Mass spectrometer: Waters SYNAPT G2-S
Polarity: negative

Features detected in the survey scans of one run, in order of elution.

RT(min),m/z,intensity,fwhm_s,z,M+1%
1.31,143.034,7.2e2,31,-,-
1.31,254.955,6.2e2,16,-,-
1.31,463.006,5.7e2,25,-,-
1.31,254.915,5.6e2,28,-,-
1.31,151.000,5.5e2,25,-,-
1.31,260.880,3.6e2,16,-,-
1.37,198.039,1.1e3,20,-,-
1.37,229.117,7.6e2,16,-,-
1.37,186.928,7.5e2,32,-,-
1.37,173.081,7.3e2,33,-,-
1.37,370.994,4.6e2,28,-,-
1.37,323.033,3.7e2,16,-,-
1.37,404.148,3.3e2,28,-,-
1.37,325.047,2.4e2,20,-,-
1.37,183.014,1.9e2,15,-,-
1.45,129.055,5.7e2,15,-,-
1.45,215.051,5.0e2,15,-,-
1.45,259.079,4.8e2,20,-,-
1.51,249.059,7.2e2,32,-,-
1.51,135.030,7.1e2,20,-,-
1.51,229.068,5.5e2,28,-,-
1.51,160.998,4.4e2,15,-,-
1.51,250.035,4.3e2,25,-,-
1.51,122.061,3.7e2,15,-,-
1.51,241.067,3.7e2,15,-,-
1.57,103.040,1.3e3,20,-,-
1.57,174.955,1.1e3,36,-,-
1.57,145.930,7.5e2,33,-,-
1.57,112.985,7.3e2,31,-,-
1.57,339.026,6.2e2,16,-,-
1.57,130.966,5.8e2,25,-,-
1.57,248.958,5.7e2,25,-,-
1.57,239.901,3.2e2,20,-,-
1.57,370.068,2.5e2,20,-,-
1.64,405.094,1.3e3,12,-,-
1.64,355.083,9.6e2,23,-,-
1.64,213.086,6.8e2,28,-,-
1.64,195.912,3.3e2,23,-,-
1.70,141.018,1.2e3,16,-,-
1.70,353.140,8.0e2,45,-,-
1.78,185.043,6.9e2,28,-,-
1.78,218.011,6.6e2,17,-,-
1.78,444.012,5.8e2,28,-,-
1.84,407.022,1.1e3,25,-,-
1.84,134.024,6.9e2,25,-,-
1.92,290.031,7.8e2,33,-,-
1.98,231.085,1.2e3,33,-,-
1.98,157.013,8.6e2,66,-,-
2.04,187.060,1.0e3,32,-,-
2.04,256.026,1.0e3,17,-,-
2.04,345.113,5.9e2,32,-,-
2.12,350.124,9.0e2,17,-,-
2.18,403.115,1.3e3,25,-,-
2.26,301.126,1.2e3,20,-,-
2.32,391.154,8.0e2,50,-,-
2.32,221.043,7.7e2,24,-,-
2.32,281.098,7.3e2,29,-,-
2.32,284.020,7.3e2,41,-,-
2.32,467.109,6.7e2,33,-,-
2.40,365.176,1.2e3,24,-,-
2.40,419.147,1.2e3,36,-,-
2.40,290.103,8.3e2,24,-,-
2.40,321.150,5.6e2,24,-,-
2.46,441.168,1.3e3,25,-,-
2.46,388.100,6.1e2,29,-,-
2.46,219.064,5.1e2,24,-,-
2.52,467.145,9.8e2,29,-,-
2.52,332.109,7.8e2,25,-,-
2.52,337.086,7.1e2,20,-,-
2.52,215.127,5.5e2,28,-,-
2.52,421.106,5.4e2,65,-,-
2.60,131.035,1.1e3,57,-,-
2.60,405.168,1.1e3,50,-,-
2.60,449.100,9.7e2,29,-,-
2.60,429.166,8.3e2,21,-,-
2.60,393.170,5.8e2,21,-,-
2.66,205.048,1.2e3,28,-,-
2.66,441.131,1.1e3,37,-,-
2.66,229.106,4.1e2,65,-,-
2.74,379.191,6.8e2,53,-,-
2.74,465.132,4.1e2,48,-,-
2.80,329.029,1.1e3,42,-,-
2.80,319.134,1.0e3,45,-,-
2.80,308.113,8.3e2,37,-,-
2.87,153.055,1.0e3,44,-,-
2.87,103.003,7.2e2,37,-,-
2.93,333.132,1.0e3,28,-,-
2.99,345.113,6.1e2,37,-,-
2.99,117.928,3.8e2,81,-,-
3.07,227.127,1.3e3,20,-,-
3.07,164.071,1.3e3,33,-,-
3.07,445.165,8.1e2,40,-,-
3.07,224.058,4.5e2,33,-,-
3.13,429.131,1.3e3,17,-,-
3.13,329.119,1.1e3,40,-,-
3.13,289.035,1.1e3,24,-,-
3.13,431.219,9.4e2,73,-,-
3.13,409.102,6.4e2,16,-,-
3.13,431.185,5.6e2,37,-,-
3.13,493.200,4.4e2,41,-,-
